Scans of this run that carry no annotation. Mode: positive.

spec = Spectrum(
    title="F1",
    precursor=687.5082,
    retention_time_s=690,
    mz=[283.2586,307.2616,373.1972,401.2286,402.2324,403.2387,684.4850,684.5657,685.4991,687.5089],
    intensity=[3.3,2.1,2.3,100.0,20.6,4.6,2.7,6.1,58.4,11.2]
)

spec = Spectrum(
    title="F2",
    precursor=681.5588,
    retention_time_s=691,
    mz=[141.0924,151.1106,153.0928,183.0988,209.1181,223.1324,279.1568,283.2621,284.2661,297.1690,337.1035,338.1069,339.1124,343.2268,361.2359,365.1339,366.1374,367.1386,379.2413,401.2276,679.5485,681.5615],
    intensity=[3.3,3.0,4.3,2.3,4.7,3.2,4.3,4.3,5.7,6.8,25.5,6.4,2.2,2.9,5.8,80.2,16.7,3.9,2.4,20.7,6.5,100.0]
)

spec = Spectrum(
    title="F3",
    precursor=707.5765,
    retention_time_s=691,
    mz=[105.0676,133.1017,227.1988,227.2376,228.2033,269.2435,279.1579,297.1656,309.2765,310.2817,311.2915,312.2955,361.2356,365.1347,366.1363,367.1408,409.2656,643.4615,704.5191,705.4481,705.5469,707.5784],
    intensity=[1.1,1.4,19.2,1.2,1.9,1.4,1.2,2.8,6.0,6.1,11.9,1.6,2.9,43.2,12.9,3.5,1.1,1.6,2.7,1.0,1.8,100.0]
)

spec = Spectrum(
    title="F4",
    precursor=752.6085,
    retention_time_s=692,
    mz=[97.1045,167.1105,175.1313,179.1174,217.2005,227.1977,228.2036,241.2135,309.2739,310.2759,311.2886,353.2240,413.2973,469.2838,471.3039,482.2778,738.5876,748.6166,749.5676,749.6579,750.6003,752.6060],
    intensity=[9.8,5.3,6.6,5.4,5.1,53.2,5.5,5.0,8.2,12.7,9.0,6.0,7.6,8.0,13.1,5.3,6.2,5.4,7.6,6.6,11.8,100.0]
)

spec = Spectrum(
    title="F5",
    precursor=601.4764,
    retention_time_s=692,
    mz=[153.1228,159.1198,163.1164,253.2171,261.1115,283.2629,298.2704,301.1777,301.2054,317.1740,317.2092,319.1866,319.2266,320.1910,343.2177,344.2352,345.2335,365.1344,413.3402,554.4132,599.4625,601.4757],
    intensity=[3.8,4.0,3.5,3.7,7.3,9.1,5.2,8.9,4.9,4.1,4.1,100.0,12.1,10.9,18.3,8.7,4.4,18.2,3.3,3.7,21.1,25.3]
)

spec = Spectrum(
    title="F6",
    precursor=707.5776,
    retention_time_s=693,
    mz=[133.0991,227.2003,228.2031,233.0736,269.2464,297.1643,309.2818,310.2832,311.2903,312.2982,365.1336,365.2032,366.1367,367.1376,393.2231,704.5073,705.5145,707.5773],
    intensity=[1.6,11.1,2.7,2.6,1.7,1.6,7.8,6.3,14.7,2.6,64.5,1.5,9.7,2.8,1.3,1.4,2.7,100.0]
)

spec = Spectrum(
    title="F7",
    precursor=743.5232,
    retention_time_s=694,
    mz=[99.0816,115.0760,117.0911,157.1233,175.1347,186.1222,215.1447,233.1734,244.1647,247.8296,291.2157,309.2758,389.2541,409.2643,447.2946,505.3312,563.3766,621.4146,622.4174,676.5804,679.4604,737.5018],
    intensity=[24.9,25.5,44.5,51.8,53.2,28.5,25.5,63.0,39.8,23.7,34.4,100.0,28.0,26.0,37.0,47.3,22.4,54.2,21.4,24.7,39.8,52.0]
)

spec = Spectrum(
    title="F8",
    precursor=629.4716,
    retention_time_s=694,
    mz=[283.2619,284.2660,307.2622,315.1534,317.1703,318.1749,319.1790,323.2579,344.1981,345.2059,626.5043,627.4606,627.5045,629.4725],
    intensity=[100.0,7.7,3.9,4.3,64.3,11.0,2.8,2.4,2.4,2.8,19.4,5.7,6.6,10.7]
)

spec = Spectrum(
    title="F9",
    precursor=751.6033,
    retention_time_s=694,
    mz=[81.0720,117.0927,139.1108,152.1414,157.1120,183.0970,227.1993,269.2454,307.1833,309.2760,310.2775,311.2895,397.3045,437.2952,453.3011,471.3139,678.9425,747.5300,748.5524,749.5624,749.6111,751.6006],
    intensity=[3.4,3.0,3.6,3.3,3.6,3.1,20.2,7.5,3.1,5.3,7.5,10.3,4.7,4.0,3.5,3.7,3.1,3.7,5.3,7.9,12.1,100.0]
)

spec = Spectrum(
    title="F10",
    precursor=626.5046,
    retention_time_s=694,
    mz=[95.0848,125.0976,149.0923,151.1103,167.1051,175.1364,183.1009,195.1003,213.1157,259.1705,277.1807,295.1890,307.2672,315.1555,317.1706,318.1750,323.2574,345.1989,411.3575,447.2938,623.5568,626.5031],
    intensity=[8.4,7.3,5.4,12.9,20.8,4.5,6.0,31.2,5.5,6.1,10.3,8.3,4.5,11.5,100.0,9.7,8.8,4.6,9.2,5.3,5.6,90.2]
)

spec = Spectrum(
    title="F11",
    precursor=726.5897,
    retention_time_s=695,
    mz=[99.0420,167.1054,193.1233,227.1979,233.1692,245.1575,256.2358,284.2661,387.2550,397.3894,411.2843,413.2995,417.2234,438.2893,443.3156,469.2899,571.4511,681.4897,723.5709,724.5699,724.6221,726.5970],
    intensity=[10.4,15.0,14.4,16.9,13.1,11.8,12.2,15.7,17.7,13.2,12.3,13.3,19.4,14.1,12.2,13.4,10.9,12.2,50.2,37.0,17.4,100.0]
)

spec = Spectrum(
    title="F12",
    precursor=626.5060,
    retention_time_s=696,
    mz=[125.0941,133.1035,135.1186,153.0880,167.1116,183.0950,195.0986,197.1049,213.1167,223.1293,277.1771,315.1529,316.1593,317.1699,318.1744,323.2597,345.1964,505.3246,623.4987,623.5342,624.5267,626.5082],
    intensity=[7.0,12.0,6.1,5.8,12.1,5.1,34.0,6.0,5.5,6.5,19.4,19.3,6.2,100.0,16.8,11.4,7.4,5.2,7.2,5.4,6.2,80.6]
)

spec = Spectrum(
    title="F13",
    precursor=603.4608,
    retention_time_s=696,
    mz=[149.0966,262.1156,293.1372,302.2182,304.1947,317.1656,319.1879,320.1953,344.2241,347.2206,353.2323,365.1336,365.2664,395.3823,398.3806,445.3677,468.4090,600.4567,601.4496,601.4894,601.5588,603.4634],
    intensity=[8.5,5.1,5.3,4.8,7.6,7.0,100.0,6.6,14.8,5.2,5.0,17.3,6.3,5.2,4.9,7.1,4.9,6.9,21.1,30.5,5.3,41.7]
)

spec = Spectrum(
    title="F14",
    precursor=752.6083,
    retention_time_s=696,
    mz=[135.1173,173.1316,195.1438,217.1592,227.1976,237.1511,262.2209,283.2572,300.2729,311.2915,408.7568,417.3561,469.2628,469.2982,471.3087,563.3741,597.4511,749.5391,749.5833,750.5649,750.6249,752.6044],
    intensity=[9.6,8.1,9.7,8.2,18.7,8.4,9.5,9.6,8.2,14.8,9.7,9.0,11.9,17.7,14.5,8.3,8.1,15.1,12.8,13.0,9.3,100.0]
)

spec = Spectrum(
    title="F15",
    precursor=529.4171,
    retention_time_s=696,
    mz=[93.0677,125.0190,135.0962,167.1431,183.1782,189.1624,201.0905,202.0901,215.1012,217.1221,218.1284,227.1995,227.2384,245.1496,253.1316,302.1238,311.2555,527.4119,527.5292,529.4160],
    intensity=[5.0,6.4,7.0,3.7,6.2,4.1,6.0,3.8,4.1,20.2,4.8,100.0,6.9,8.2,4.2,3.3,3.9,16.1,5.3,12.0]
)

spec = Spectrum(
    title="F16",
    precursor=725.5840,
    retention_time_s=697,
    mz=[111.0887,145.1061,169.0853,185.1336,189.1810,227.2014,255.2297,262.1704,269.2276,283.2558,341.2069,343.2238,383.2108,383.3679,403.2383,411.3681,469.2949,721.5964,722.5221,722.5958,723.5730,725.5864],
    intensity=[8.9,9.3,6.5,7.1,6.7,20.7,16.1,6.3,7.4,8.1,6.8,6.4,6.4,7.7,6.7,6.2,7.8,6.5,6.1,16.8,51.3,100.0]
)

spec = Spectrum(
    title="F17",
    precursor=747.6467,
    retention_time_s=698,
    mz=[264.2712,269.2450,309.2767,310.2795,351.2196,439.2921,447.2912,496.8300,525.8501,526.3516,584.3895,621.4150,676.5865,677.5897,737.5078,744.1750,744.5460,744.5754,744.8402,745.1740,745.5071,745.8550],
    intensity=[6.4,5.8,100.0,19.0,7.1,6.8,6.2,5.4,7.9,5.9,7.5,6.0,15.4,8.7,11.3,5.5,6.2,5.9,61.5,86.3,62.4,27.7]
)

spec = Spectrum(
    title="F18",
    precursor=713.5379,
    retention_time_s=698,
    mz=[100.1155,201.1616,202.1626,227.1998,228.1967,233.0778,236.1405,264.1707,282.1487,345.2068,366.1433,367.3582,401.2309,403.2407,429.2614,430.2710,431.2737,709.5883,710.6033,711.5128,711.5933,713.5425],
    intensity=[11.4,12.3,9.8,19.4,13.8,13.6,9.8,11.7,15.5,14.6,16.8,10.4,30.3,20.2,55.3,12.9,14.5,10.4,33.3,44.1,17.5,100.0]
)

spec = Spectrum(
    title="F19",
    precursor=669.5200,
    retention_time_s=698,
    mz=[133.0851,155.1498,227.1951,283.2590,319.2357,325.1971,343.2227,359.2190,365.1281,367.3489,383.2200,385.2323,386.2352,387.2505,599.4611,600.4592,605.4686,665.5618,666.5678,667.4926,667.5558,669.5238],
    intensity=[7.1,8.8,6.4,6.4,6.1,8.6,25.0,6.2,7.1,8.5,15.5,31.2,14.6,21.9,71.3,17.7,10.6,17.9,33.4,9.9,24.0,100.0]
)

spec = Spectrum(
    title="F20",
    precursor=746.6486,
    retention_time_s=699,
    mz=[117.0922,175.1312,309.2770,310.2826,371.2391,380.2490,389.2487,409.2668,438.7899,447.2928,467.3081,467.8115,496.3311,525.3494,554.3696,563.3832,621.4116,679.4661,737.4941,738.5088,743.5751,744.8433],
    intensity=[17.3,19.1,100.0,34.4,13.3,14.8,18.5,21.3,16.1,21.5,18.0,16.9,26.6,18.7,22.2,13.9,15.0,14.6,23.7,14.1,16.8,99.5]
)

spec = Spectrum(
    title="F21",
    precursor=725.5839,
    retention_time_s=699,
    mz=[124.0873,153.0962,155.0705,163.1109,175.1460,203.1008,203.1766,223.1293,227.2018,255.2307,271.1763,283.2633,284.2655,359.2226,377.2291,411.2837,412.2809,679.4733,721.6038,722.5005,723.5757,725.5884],
    intensity=[7.7,5.9,6.1,8.1,11.2,6.8,5.7,7.1,16.3,16.8,6.1,13.4,11.6,12.9,8.7,14.2,9.6,5.4,5.8,5.5,29.5,100.0]
)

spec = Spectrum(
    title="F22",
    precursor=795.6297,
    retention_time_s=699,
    mz=[87.0460,97.1024,117.0921,175.1333,177.1138,209.1146,215.1505,233.1786,273.1898,309.2749,310.2786,337.1123,389.2518,481.3794,563.3825,599.4595,679.4579,686.0220,737.4980,791.6122,793.5938,795.6356],
    intensity=[11.7,9.7,18.5,25.6,13.0,15.0,11.7,11.8,10.3,16.6,14.7,9.9,10.5,12.7,22.7,18.6,10.0,9.8,21.3,10.9,29.6,100.0]
)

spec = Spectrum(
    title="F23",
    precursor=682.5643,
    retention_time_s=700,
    mz=[141.0896,153.0924,155.1087,209.1131,243.1004,255.2317,279.1630,284.2655,337.1036,338.1080,339.1100,361.2366,365.0865,365.1347,366.1410,367.1419,401.2276,402.2311,443.3444,679.5522,680.5492,682.5642],
    intensity=[2.8,4.3,2.5,4.2,3.7,2.8,2.9,4.9,44.3,16.7,4.0,6.6,2.9,96.8,39.8,9.7,18.2,3.9,6.0,13.0,5.9,100.0]
)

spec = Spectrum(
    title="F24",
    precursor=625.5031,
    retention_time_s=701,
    mz=[139.0738,151.1105,153.0899,165.0892,167.1065,183.1015,195.1012,209.1181,213.1129,227.1972,228.2042,259.1727,277.1744,283.1730,295.1894,317.1710,344.2257,397.2971,558.4792,622.5490,623.5243,625.4996],
    intensity=[6.6,6.9,18.1,5.6,11.6,27.6,22.0,5.1,9.5,8.2,6.8,5.7,11.8,5.8,11.0,42.8,5.2,4.2,4.1,5.0,10.2,100.0]
)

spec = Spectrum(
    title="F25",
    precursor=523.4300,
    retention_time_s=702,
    mz=[105.0675,109.1037,115.0693,121.1046,123.0833,133.0985,135.1201,145.1025,146.0944,147.1115,177.1365,184.8948,242.9342,243.1966,271.3227,327.2133,339.1126,523.4316],
    intensity=[8.0,7.9,8.9,10.8,5.8,9.3,9.9,8.1,5.7,6.9,6.5,9.6,7.4,7.3,5.1,5.0,8.9,100.0]
)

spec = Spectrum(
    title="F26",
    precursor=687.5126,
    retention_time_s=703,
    mz=[158.9635,167.1093,205.1908,218.1551,226.1350,283.2607,308.2565,323.2523,348.1383,355.2598,387.2571,401.2278,402.2303,403.2364,404.2527,415.2630,619.5125,683.5306,683.5670,684.5469,685.4957,687.5129],
    intensity=[6.5,3.5,4.2,3.3,3.7,10.8,3.8,6.2,3.3,3.0,4.5,100.0,28.5,18.1,9.9,4.0,3.0,5.5,4.6,12.9,72.1,34.1]
)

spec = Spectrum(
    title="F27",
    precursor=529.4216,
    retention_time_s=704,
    mz=[73.0298,123.0811,133.0864,158.9639,179.0539,201.0872,213.0859,217.1216,227.1996,228.2057,245.1510,254.9871,269.1299,281.1340,283.1863,311.2981,423.3162,431.2191,449.3079,514.3549,527.4186,529.4235],
    intensity=[5.3,3.7,3.1,3.9,2.8,4.0,3.0,2.8,100.0,2.7,3.8,3.9,2.4,2.6,3.4,2.6,2.5,2.4,2.4,2.5,4.1,45.8]
)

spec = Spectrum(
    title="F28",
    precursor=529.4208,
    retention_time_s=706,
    mz=[97.0640,97.1219,117.0919,133.0995,151.1000,158.9604,162.9880,165.0982,215.0974,217.1198,219.1323,227.2007,228.1964,237.0034,242.1885,243.1371,257.1489,274.2302,337.1069,338.1068,431.2184,529.4214],
    intensity=[2.8,4.5,3.6,4.2,4.3,2.5,3.0,4.5,2.5,5.8,3.2,100.0,4.0,3.1,3.6,2.9,2.8,3.0,7.0,2.7,2.6,57.4]
)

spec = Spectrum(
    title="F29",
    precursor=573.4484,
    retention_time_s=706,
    mz=[81.0725,109.1088,124.1254,175.1154,227.2009,227.2350,228.2117,233.1144,235.1326,241.1766,261.1453,283.2721,291.1939,301.2161,311.2928,319.2139,337.1018,338.1054,365.1336,443.3674,571.4312,573.4453],
    intensity=[5.8,5.3,7.3,5.6,100.0,7.9,17.7,58.6,5.6,5.7,16.2,9.3,50.6,5.5,12.9,6.1,7.7,5.1,18.2,6.6,9.9,38.6]
)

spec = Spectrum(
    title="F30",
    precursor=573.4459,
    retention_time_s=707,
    mz=[121.1537,125.0234,133.0870,168.0739,169.1199,183.1350,227.1710,227.1996,233.1136,234.1153,261.1147,261.1482,263.1731,279.1764,283.2629,291.1919,292.2076,315.2313,337.1132,338.1179,365.1364,573.4496],
    intensity=[3.1,3.9,4.3,3.4,3.4,3.9,3.3,100.0,75.0,4.0,7.6,6.9,5.3,3.3,7.8,36.5,3.7,4.5,9.6,4.1,6.4,30.7]
)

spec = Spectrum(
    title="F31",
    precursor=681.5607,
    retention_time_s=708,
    mz=[141.0882,227.2073,249.1494,255.2321,279.1563,283.2614,284.2538,285.2667,299.2620,337.1026,338.1060,343.2274,361.2375,365.1352,366.1364,367.1393,379.2490,399.2114,401.2289,678.6115,679.5516,681.5624],
    intensity=[2.6,5.8,3.1,4.8,2.9,8.4,2.3,4.4,2.3,43.9,9.5,3.9,7.0,100.0,27.4,2.3,3.5,3.3,11.2,2.3,11.6,93.8]
)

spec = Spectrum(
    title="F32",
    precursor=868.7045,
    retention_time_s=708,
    mz=[111.1136,127.0738,147.0820,153.1263,161.1264,177.1108,189.1293,215.0867,221.1283,233.1765,255.2284,283.2594,300.2542,365.1239,387.3149,581.4136,614.4825,735.5430,741.5954,865.6838,866.6655,868.7104],
    intensity=[8.9,9.4,9.4,10.1,8.5,13.0,8.1,8.4,9.3,9.0,100.0,8.5,12.3,8.0,10.0,9.9,10.0,8.2,10.4,36.6,65.7,40.1]
)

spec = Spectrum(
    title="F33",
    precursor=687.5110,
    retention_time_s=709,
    mz=[118.0894,193.1712,286.1986,297.2724,308.2637,309.2872,324.2646,337.1004,337.3079,351.2357,401.2304,401.2686,402.2402,403.2450,404.2850,417.3456,429.2606,443.3404,447.3022,684.5549,685.4961,687.5130],
    intensity=[5.8,5.7,6.7,9.4,7.3,6.4,6.0,11.6,8.0,8.1,100.0,8.2,12.6,50.4,6.0,10.4,6.6,6.2,6.0,14.8,60.7,48.6]
)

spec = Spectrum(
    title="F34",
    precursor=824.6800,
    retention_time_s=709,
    mz=[127.1592,161.1299,177.1133,209.1538,229.2064,255.2303,256.2326,277.2007,283.2634,284.9091,297.2795,327.2810,331.1825,339.3250,421.3492,429.3702,491.3449,822.2281,822.5644,822.6312,822.8931,824.6747],
    intensity=[6.2,6.8,9.3,6.0,5.6,100.0,13.3,6.4,13.6,7.1,9.4,9.0,6.1,5.6,6.1,6.3,6.0,9.7,8.2,9.3,11.8,11.7]
)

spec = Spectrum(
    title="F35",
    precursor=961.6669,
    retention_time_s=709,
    mz=[157.1217,175.1297,215.1587,244.1587,291.2131,292.2188,302.1979,447.2978,561.3553,563.3796,679.4560,737.4901,738.5002,957.7561,958.1887,958.6783,958.7477,958.8187,959.1893,959.6954,959.7499,961.6647],
    intensity=[14.1,52.8,18.1,15.1,16.9,14.8,20.2,16.5,15.0,14.0,17.4,27.7,15.2,20.7,29.1,69.4,22.2,16.6,30.3,21.2,28.1,100.0]
)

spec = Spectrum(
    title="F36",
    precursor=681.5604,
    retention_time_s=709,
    mz=[133.1016,151.1105,243.0958,255.2266,279.1619,280.2719,283.2639,284.2622,337.1043,338.1083,339.1026,365.1345,365.1921,366.1376,367.1442,399.2162,401.2278,443.3452,678.5039,679.4902,679.5485,681.5624],
    intensity=[3.3,2.8,2.2,2.1,2.1,2.2,3.6,3.7,42.6,10.4,2.2,100.0,2.2,22.8,3.8,2.4,6.2,2.7,2.7,3.0,9.6,56.2]
)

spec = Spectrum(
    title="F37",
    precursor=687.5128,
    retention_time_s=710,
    mz=[121.1019,159.1443,161.1335,167.1398,217.1182,307.2592,324.1778,335.2185,339.3222,371.1846,401.2289,402.2339,403.2386,403.3130,404.2437,619.4704,683.5436,684.5359,685.4395,685.5019,685.6105,687.5148],
    intensity=[7.7,10.2,8.2,9.2,9.7,11.0,8.8,8.8,15.0,7.9,38.2,9.2,62.3,10.6,12.8,11.9,9.8,19.1,19.1,100.0,14.3,47.6]
)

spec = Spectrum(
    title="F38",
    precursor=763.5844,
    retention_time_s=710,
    mz=[131.0923,133.0857,184.0738,184.1074,227.2000,237.1903,283.2642,289.2139,309.2712,351.2145,353.2347,367.2150,409.2764,446.2294,455.3141,481.4226,692.5786,736.4944,759.5718,760.5449,761.5620,763.5842],
    intensity=[10.9,16.7,23.9,11.4,11.7,11.9,12.6,10.2,12.3,14.4,15.4,17.4,11.1,17.8,17.0,10.5,22.8,10.9,12.6,11.0,35.5,100.0]
)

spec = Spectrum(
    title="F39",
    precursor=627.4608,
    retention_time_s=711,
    mz=[111.0799,123.0703,133.0975,159.0792,162.0234,175.1466,226.9505,295.1917,317.1700,318.1753,319.1847,325.2005,343.2288,345.2245,398.3095,412.3694,471.3810,472.3828,513.3854,624.4807,624.5368,625.5001],
    intensity=[11.0,5.9,6.6,6.3,7.0,5.9,9.6,10.3,33.6,7.8,10.1,6.5,6.0,6.5,6.5,6.2,42.0,6.9,8.0,5.9,6.0,100.0]
)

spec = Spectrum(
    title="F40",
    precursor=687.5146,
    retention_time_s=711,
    mz=[81.0709,112.0904,117.0877,149.0185,261.1406,281.1431,283.2651,335.2143,337.3130,345.1706,374.3326,387.2223,401.2290,403.2458,404.2405,405.2523,554.3801,611.5338,684.4766,684.5812,685.5325,687.5103],
    intensity=[9.0,8.7,9.4,9.5,15.3,8.7,19.1,8.6,11.2,9.1,10.0,13.8,88.5,100.0,31.7,9.7,11.0,8.2,21.3,10.8,46.9,87.9]
)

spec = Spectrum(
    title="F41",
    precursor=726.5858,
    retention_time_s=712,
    mz=[107.0869,137.1091,195.1369,223.0812,227.1964,228.1872,233.1739,239.1582,295.1516,317.1964,385.2390,403.2511,417.2173,418.2351,441.2892,443.2576,445.2720,471.2961,622.4469,723.5714,724.5762,726.5927],
    intensity=[13.9,15.5,12.0,13.7,14.0,12.8,13.4,18.3,11.7,13.1,13.8,14.5,31.9,12.5,17.2,13.9,12.8,12.8,15.5,68.8,48.3,100.0]
)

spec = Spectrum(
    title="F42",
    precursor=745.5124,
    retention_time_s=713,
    mz=[157.1227,175.1307,186.1248,233.1716,244.1668,247.8284,309.2773,310.2832,331.2083,380.2421,447.2989,467.3092,505.3297,525.3449,563.3755,621.4171,679.4533,737.5057,742.5923,743.5388,743.5763,745.5204],
    intensity=[23.8,28.8,26.0,50.7,23.0,22.5,100.0,24.9,26.2,24.2,32.6,25.8,30.7,27.5,34.6,29.2,49.8,51.9,25.2,29.6,38.5,63.2]
)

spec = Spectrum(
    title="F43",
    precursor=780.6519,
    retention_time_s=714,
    mz=[133.0871,183.2161,207.1019,211.1489,221.2227,227.1384,249.1661,255.2300,256.2361,267.1541,273.1864,283.2616,297.2808,337.1041,405.2913,498.3561,699.9788,777.5515,777.5951,777.7186,778.5967,778.6700],
    intensity=[11.6,6.1,6.2,6.8,5.6,6.6,5.5,100.0,26.4,8.2,7.5,38.9,16.0,6.0,5.9,7.5,6.2,7.7,11.7,5.4,16.3,7.9]
)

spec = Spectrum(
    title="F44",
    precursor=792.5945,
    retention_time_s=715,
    mz=[81.0724,115.0741,117.0881,133.0848,159.0833,167.9770,184.0734,185.1546,255.2263,283.2600,297.1328,309.2746,479.3504,479.4111,481.3224,482.3725,492.3787,505.3384,621.4141,789.6193,790.6146,792.5957],
    intensity=[2.3,4.2,2.4,2.6,2.6,2.3,3.8,2.5,2.6,3.2,2.4,3.8,2.7,3.8,2.6,2.5,2.5,7.2,3.0,4.4,3.2,100.0]
)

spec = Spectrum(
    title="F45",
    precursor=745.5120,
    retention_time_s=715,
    mz=[117.0906,175.1342,233.1732,244.1615,291.2163,309.2760,310.2840,380.2390,409.2610,447.2906,496.3369,554.3675,621.4181,679.4615,680.4626,737.5002,738.5065,741.5765,742.5773,743.5369,743.5742,745.5107],
    intensity=[36.6,27.1,36.7,17.4,21.0,52.0,38.4,19.1,19.4,25.3,21.1,22.7,27.0,31.9,23.7,35.9,17.4,20.1,20.1,39.1,43.0,100.0]
)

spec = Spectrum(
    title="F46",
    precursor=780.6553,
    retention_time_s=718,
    mz=[100.1105,125.0529,127.1495,153.0933,175.1296,255.2309,256.2349,271.2699,283.2631,284.2739,297.2772,298.2798,389.2494,471.3068,495.3310,497.3616,777.5526,777.5974,778.5754,778.6125,778.6849,780.6551],
    intensity=[4.1,4.6,5.0,4.9,4.6,100.0,21.0,4.0,14.2,4.2,16.6,3.8,4.2,5.6,4.0,4.4,4.4,4.6,5.1,7.8,7.4,16.1]
)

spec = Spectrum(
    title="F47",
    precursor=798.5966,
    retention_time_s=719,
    mz=[81.0689,117.0919,157.1255,175.1306,204.1611,215.1407,233.1783,244.1669,273.1832,291.2149,418.2943,447.3005,452.8334,505.3359,540.8910,563.3783,621.4159,679.4614,737.5069,794.5994,795.5484,796.6149],
    intensity=[23.7,65.1,24.0,100.0,17.9,19.7,59.7,29.2,49.0,45.8,19.0,33.0,19.5,54.9,18.5,24.2,27.9,24.1,31.5,32.4,48.8,25.4]
)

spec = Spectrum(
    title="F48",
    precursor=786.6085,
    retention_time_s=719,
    mz=[117.0893,135.1177,184.0701,211.0865,255.2248,279.2312,303.1901,328.7591,337.0981,445.2254,453.3261,491.3599,501.2703,501.4319,503.2948,599.4285,629.4805,720.6119,783.5291,783.6220,784.6185,786.6026],
    intensity=[24.5,31.9,31.9,22.5,25.1,15.1,20.7,21.0,21.5,21.3,17.4,20.9,16.8,16.8,16.3,14.8,16.6,16.3,34.5,73.5,58.7,100.0]
)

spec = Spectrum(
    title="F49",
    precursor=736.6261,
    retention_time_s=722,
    mz=[87.0517,175.1342,233.1747,255.2309,256.2352,283.2589,284.2665,297.2793,298.2806,309.2302,327.2973,329.2014,337.1034,343.2306,453.2880,524.3303,552.3846,579.4644,679.4503,733.5687,734.5558,734.6473],
    intensity=[4.0,4.2,5.4,100.0,24.7,11.9,8.6,7.4,6.1,3.8,4.0,3.7,6.5,4.2,6.5,3.7,3.8,4.5,4.7,5.0,5.4,6.1]
)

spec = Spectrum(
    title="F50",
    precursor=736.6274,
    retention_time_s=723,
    mz=[94.0656,151.1137,157.1250,255.2325,256.2376,257.1511,257.2376,283.2624,284.2625,291.2159,297.2784,309.2775,317.2077,371.2316,447.3026,453.2990,479.3579,679.4510,690.4863,733.5516,734.6014,736.6183],
    intensity=[4.1,4.5,5.9,100.0,16.7,5.5,4.6,25.6,8.9,5.8,9.3,7.7,7.0,5.5,8.8,7.4,4.3,4.1,4.4,4.6,9.6,8.2]
)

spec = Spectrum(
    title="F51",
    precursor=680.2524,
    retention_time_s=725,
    mz=[147.1173,243.1013,283.2618,284.2673,337.1045,338.1073,339.1072,365.1340,366.1402,367.1364,664.6240],
    intensity=[2.1,3.0,13.3,5.3,43.5,7.9,2.2,100.0,22.8,3.4,3.7]
)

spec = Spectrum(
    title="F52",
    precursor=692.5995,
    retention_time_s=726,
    mz=[89.0567,107.0852,133.1020,193.1166,215.1413,217.1618,255.2309,256.2321,267.1536,279.1456,283.2610,297.2756,311.2966,438.2972,647.5453,667.1357,689.5102,689.5543,690.5321,690.5630,690.7918,692.6036],
    intensity=[4.7,4.7,4.8,5.5,4.5,4.7,100.0,15.1,5.8,4.5,22.1,18.0,5.2,5.2,4.6,5.4,8.7,7.3,5.2,6.7,4.7,7.6]
)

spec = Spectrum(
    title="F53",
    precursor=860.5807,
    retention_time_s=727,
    mz=[109.0680,117.0915,179.1286,191.1791,203.1803,261.1917,333.2439,380.7348,424.3646,441.3323,464.8110,680.6052,728.5008,728.9810,792.5944,793.5954,794.6025,856.6426,857.5972,857.6863,858.6434,858.7451],
    intensity=[5.3,5.3,5.1,6.9,5.5,4.6,4.8,5.1,5.0,6.4,4.9,6.5,4.6,4.8,100.0,23.6,9.0,8.1,8.0,7.5,5.0,5.0]
)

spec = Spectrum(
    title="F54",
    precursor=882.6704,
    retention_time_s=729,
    mz=[133.0778,163.0677,186.1228,236.1358,247.1367,277.1729,283.2574,309.2917,334.2036,340.3393,365.1243,398.3825,438.7956,510.8349,541.4223,737.5202,879.6950,879.7659,880.2784,880.6179,880.6569,882.6688],
    intensity=[11.6,10.8,10.8,9.1,9.7,9.2,11.2,10.2,8.8,8.8,9.7,9.4,10.1,8.8,10.4,10.3,24.2,10.4,15.4,22.2,28.2,100.0]
)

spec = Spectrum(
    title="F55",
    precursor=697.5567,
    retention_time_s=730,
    mz=[93.0715,97.0995,170.0856,203.1894,228.1431,241.1982,256.2332,283.2635,287.0219,371.2498,385.1935,385.2310,387.2585,413.2565,443.3062,471.4427,631.4649,631.5103,694.5837,695.3624,695.5704,697.5560],
    intensity=[3.1,3.1,3.0,3.6,3.2,4.3,10.2,5.8,2.9,6.0,7.8,3.9,3.0,4.5,3.8,2.9,4.9,3.5,3.8,4.8,23.5,100.0]
)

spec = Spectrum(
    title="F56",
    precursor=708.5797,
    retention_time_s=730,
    mz=[135.1152,151.1146,172.1355,175.1059,191.1467,199.1541,203.1804,209.1195,219.1675,222.1296,223.1333,259.2039,311.2791,343.2306,361.2422,365.1367,365.1901,366.1367,367.1412,405.2649,705.5765,708.5788],
    intensity=[2.8,3.0,3.2,3.1,2.9,3.0,2.9,4.3,3.1,2.9,3.2,2.8,4.3,3.8,5.5,100.0,3.1,36.8,7.2,3.1,7.1,23.2]
)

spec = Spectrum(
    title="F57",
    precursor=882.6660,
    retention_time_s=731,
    mz=[97.1206,99.0805,167.1048,175.0956,189.1666,195.1227,205.1214,256.2094,311.2896,312.2917,313.2370,342.7177,393.2246,409.2664,433.3442,566.4232,579.4805,749.5984,879.6872,880.6659,880.7237,882.6718],
    intensity=[10.4,10.2,10.7,10.5,12.5,10.1,9.7,10.7,29.6,24.4,10.1,13.9,10.1,12.5,10.3,11.1,10.5,12.0,12.2,26.1,24.0,100.0]
)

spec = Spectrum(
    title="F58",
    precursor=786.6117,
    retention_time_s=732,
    mz=[124.0872,175.1441,184.0746,193.1406,313.1462,345.2065,363.2021,368.8948,445.2354,446.2284,447.2880,449.2031,484.3543,531.4087,564.3937,764.5383,782.6287,783.5985,784.5568,784.5986,784.6349,786.6139],
    intensity=[11.2,12.5,24.2,7.7,8.2,10.5,7.9,9.6,14.3,7.6,15.9,8.0,8.4,9.9,8.2,8.4,7.7,25.5,10.5,18.7,12.1,100.0]
)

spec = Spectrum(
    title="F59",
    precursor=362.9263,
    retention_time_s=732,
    mz=[90.9799,105.0334,106.0371,145.0243,163.0751,164.0779,165.0822,213.1162,226.9532,235.0126,243.1060,267.1487,287.1613,307.1672,313.1508,361.3379],
    intensity=[4.8,37.7,7.0,6.0,100.0,16.5,4.7,4.1,4.6,4.4,12.8,4.3,5.2,6.0,4.0,4.5]
)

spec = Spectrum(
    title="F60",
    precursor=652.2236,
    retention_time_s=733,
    mz=[255.2310,256.2324,337.1036,338.1075,339.1088,369.2375],
    intensity=[3.6,3.3,100.0,15.3,3.0,3.7]
)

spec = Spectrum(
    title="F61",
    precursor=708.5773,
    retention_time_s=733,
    mz=[147.1156,161.1346,169.0884,183.1025,192.1169,208.1325,217.1201,243.1016,263.1585,308.2122,324.3199,361.2325,362.2370,365.1343,366.1359,367.1339,501.3875,690.6252,705.5661,706.5302,706.6144,708.5870],
    intensity=[6.3,4.1,3.6,7.0,3.0,2.8,2.6,2.7,3.2,3.2,2.7,3.8,3.5,100.0,28.6,3.7,4.0,2.7,4.4,3.0,3.8,21.7]
)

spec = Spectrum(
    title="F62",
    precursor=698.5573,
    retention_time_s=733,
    mz=[121.0996,157.1026,193.1524,216.9254,226.9457,255.2329,266.0578,275.2429,285.1090,309.2785,359.2712,361.2313,385.1900,397.2813,415.2858,447.2939,631.4606,632.4612,632.5911,695.5625,696.5749,698.5609],
    intensity=[6.0,6.7,5.7,7.6,7.3,8.8,6.2,6.5,7.2,39.5,6.3,6.6,8.2,10.5,6.3,5.7,29.6,20.4,8.5,20.1,16.8,100.0]
)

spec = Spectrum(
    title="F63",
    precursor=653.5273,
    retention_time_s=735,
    mz=[283.2609,311.1980,337.1024,338.1057,339.1086,369.2415,370.2392,651.5503,653.5314],
    intensity=[2.2,2.7,100.0,23.5,2.8,4.2,2.2,6.9,23.1]
)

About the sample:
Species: Homo sapiens
Mass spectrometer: maXis
Study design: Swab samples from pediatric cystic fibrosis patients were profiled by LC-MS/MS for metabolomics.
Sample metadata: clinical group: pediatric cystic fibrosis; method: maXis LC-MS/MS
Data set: Pediatric CF samples
Tags: Cystic fibrosis, pediatric
MassIVE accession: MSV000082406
